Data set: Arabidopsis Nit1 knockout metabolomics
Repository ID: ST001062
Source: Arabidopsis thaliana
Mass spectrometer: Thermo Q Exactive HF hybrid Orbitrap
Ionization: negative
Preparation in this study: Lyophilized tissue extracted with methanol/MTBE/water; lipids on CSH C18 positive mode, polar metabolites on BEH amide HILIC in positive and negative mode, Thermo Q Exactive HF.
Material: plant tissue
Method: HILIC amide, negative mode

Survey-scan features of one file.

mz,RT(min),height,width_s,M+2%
432.188,2.47,1.9e6,5,-
182.045,2.47,1.1e6,6,-
286.897,2.47,6.8e5,14,-
200.020,2.47,5.6e5,5,-
236.005,2.47,2.8e5,3,-
173.008,2.47,2.7e5,7,-
191.019,2.49,5.0e5,6,-
60.474,2.50,3.2e5,33,-
62.584,2.52,1.1e6,3,-
62.397,2.52,9.4e5,3,-
61.581,2.52,8.1e5,3,-
263.016,2.53,1.2e6,3,-
175.024,2.53,6.5e5,7,-
359.078,2.53,5.7e5,2,-
346.078,2.53,1.9e6,4,-
450.188,2.53,1.4e6,6,-
282.902,2.53,6.3e5,2,-
254.015,2.54,6.2e5,2,-
62.587,2.55,1.6e6,3,-
431.192,2.55,5.0e5,3,-
112.046,2.55,2.9e5,4,-
415.100,2.58,1.1e6,7,-
242.899,2.58,7.0e5,4,-
247.892,2.60,5.5e5,3,-
162.913,2.61,6.6e5,3,-
447.131,2.61,6.1e5,3,-
175.024,2.61,4.9e5,2,-
164.937,2.61,3.2e5,6,-
250.892,2.61,2.3e5,6,-
425.069,2.62,3.1e6,12,-
432.188,2.62,2.6e6,3,-
420.152,2.62,1.9e6,2,-
116.927,2.62,8.3e5,3,-
195.052,2.62,7.5e5,2,-
236.005,2.62,3.0e5,4,-
62.587,2.63,1.9e6,8,-
303.887,2.64,1.3e6,7,-
61.590,2.64,2.4e5,4,-
61.395,2.66,1.7e6,3,-
282.902,2.66,6.8e5,6,-
188.903,2.67,1.1e6,4,-
162.913,2.67,6.4e5,3,-
149.912,2.68,6.2e5,2,-
446.167,2.72,1.2e6,3,-
200.020,2.72,6.1e5,4,-
240.902,2.74,2.9e6,8,-
324.057,2.74,2.2e6,8,-
103.919,2.74,1.3e6,11,-
248.894,2.74,7.7e5,2,-
197.906,2.74,6.4e5,7,-
60.475,2.74,3.3e5,12,-
241.911,2.75,3.1e6,9,-
213.916,2.75,1.6e6,9,-
265.912,2.75,1.4e6,4,-
362.073,2.75,1.4e6,4,-
396.105,2.75,1.1e6,2,-
193.910,2.79,5.7e5,6,-
62.388,2.80,3.1e5,12,-
164.937,2.81,6.5e5,3,-
61.590,2.82,2.9e5,3,-
61.395,2.82,2.0e6,7,-
62.588,2.82,2.0e6,12,-
446.167,2.86,1.1e6,3,-
415.049,2.87,1.1e6,3,-
254.015,2.87,3.6e5,6,-
182.045,2.87,3.5e5,3,-
175.024,2.87,3.1e6,5,-
425.069,2.87,2.6e6,8,-
239.904,2.87,2.0e6,58,-
186.905,2.87,1.9e6,8,-
265.912,2.87,1.5e6,7,-
242.899,2.87,6.5e5,4,-
115.920,2.87,6.0e5,4,-
337.130,2.87,2.6e5,3,-
110.975,2.89,3.2e5,5,-
286.897,2.89,2.9e5,4,-
60.475,2.89,2.5e5,4,-
164.937,2.90,2.8e5,6,-
103.919,2.91,1.3e6,7,-
188.903,2.92,9.0e5,3,-
290.063,2.92,2.5e5,4,-
241.911,2.95,3.6e6,9,-
248.894,2.95,6.3e5,8,-
263.016,2.96,8.0e5,6,-
62.388,2.96,3.1e5,9,-
240.036,2.96,7.1e5,3,-
112.027,2.98,2.1e6,6,-
112.030,2.98,1.1e6,7,-
299.893,2.98,6.1e5,4,-
212.075,3.01,1.1e6,2,-
362.073,3.02,1.3e6,3,-
164.937,3.02,2.4e5,7,-
582.184,3.04,6.6e5,5,-
446.167,3.04,3.0e5,3,-
61.590,3.05,5.2e5,3,-
61.395,3.06,2.3e6,9,-
213.916,3.06,1.9e6,5,-
115.920,3.07,3.6e5,6,-
237.140,3.10,1.9e6,3,-
247.892,3.10,4.0e5,7,-
269.907,3.11,2.5e6,5,-
303.887,3.11,1.3e6,2,-
560.275,3.11,1.2e6,3,-
229.081,3.11,6.3e5,3,-
242.899,3.11,2.9e5,5,-
240.036,3.13,9.0e5,6,-
61.395,3.14,2.2e6,12,-
62.588,3.14,2.1e6,7,-
362.073,3.14,3.5e5,3,-
240.902,3.16,2.7e6,10,-
103.919,3.16,1.7e6,6,-
265.912,3.16,1.1e6,3,-
425.069,3.16,6.5e5,14,-
282.902,3.16,9.9e5,8,-
263.016,3.16,8.6e5,7,-
61.590,3.16,3.5e5,4,-
62.388,3.17,3.4e5,5,-
175.024,3.19,1.5e6,9,-
188.903,3.19,7.0e5,12,-
115.920,3.19,3.2e5,7,-
407.135,3.19,3.2e5,4,-
61.579,3.19,7.9e5,20,-
470.131,3.21,3.5e5,8,-
62.587,3.21,2.2e6,3,-
385.114,3.21,3.3e5,4,-
116.927,3.24,7.0e5,4,-
211.024,3.26,2.3e6,5,-
61.590,3.26,3.9e5,4,-
242.899,3.26,3.8e5,12,-
200.020,3.31,3.1e5,3,-
186.905,3.31,1.0e6,3,-
62.587,3.32,2.3e6,9,-
247.892,3.32,3.7e5,5,-
450.115,3.38,2.9e6,6,-
385.114,3.38,1.2e6,6,-
112.027,3.38,7.7e5,7,-
345.046,3.38,3.7e5,3,-
61.395,3.40,2.3e6,10,-
112.029,3.41,3.7e5,8,-
62.587,3.43,2.4e6,10,-
416.084,3.43,1.0e6,6,-
112.046,3.43,2.9e5,5,-
62.399,3.44,8.1e5,8,-
242.899,3.44,4.2e5,5,-
269.907,3.46,1.9e6,5,-
265.912,3.46,9.8e5,8,-
175.024,3.46,8.9e5,3,-
193.910,3.46,6.8e5,5,-
263.892,3.46,3.3e5,5,-
63.992,3.46,2.9e5,3,-
213.916,3.46,2.8e6,6,-
103.919,3.46,2.3e6,6,-
186.905,3.46,1.7e6,5,-
197.906,3.46,1.2e6,6,-
149.912,3.46,1.1e6,5,-
247.892,3.47,6.7e5,6,-
240.902,3.48,2.9e6,8,-
61.395,3.48,2.4e6,5,-
188.903,3.48,6.9e5,3,-
425.069,3.48,3.5e5,5,-
124.983,3.54,3.4e6,34,-
212.075,3.54,3.5e5,4,-
282.902,3.55,9.5e5,5,-
242.899,3.55,3.9e5,8,-
62.588,3.57,2.2e6,5,-
61.590,3.57,3.7e5,3,-
133.013,3.57,2.6e5,4,-
247.948,3.58,3.6e6,77,-
303.887,3.58,1.7e6,12,-
269.907,3.58,1.6e6,5,-
397.147,3.58,1.0e6,3,-
164.937,3.58,8.4e5,6,-
257.894,3.58,2.5e5,5,-
62.587,3.60,2.2e6,2,-
61.395,3.63,2.5e6,5,-
62.587,3.63,2.3e6,2,-
116.927,3.63,9.0e5,6,-
265.912,3.64,9.3e5,4,-
115.920,3.64,7.1e5,3,-
256.046,3.64,3.9e5,3,-
182.045,3.65,3.2e6,2,-
244.897,3.65,2.5e5,3,-
305.070,3.65,3.0e6,2,-
194.049,3.65,8.2e5,3,-
290.093,3.65,4.1e5,3,-
140.968,3.66,3.6e6,2,-
181.994,3.66,3.3e6,2,-
211.036,3.66,2.7e6,2,-
309.102,3.66,2.4e6,2,-
291.090,3.66,2.2e6,2,-
122.975,3.66,1.8e6,4,-
295.086,3.66,1.2e6,1,-
741.474,3.66,9.2e5,2,-
238.072,3.66,8.0e5,1,-
270.048,3.66,4.0e5,2,-
745.503,3.66,2.3e5,2,-
100.003,3.67,1.9e6,3,-
815.501,3.67,1.6e6,2,-
743.487,3.67,7.3e5,2,-
117.018,3.67,5.5e5,5,-
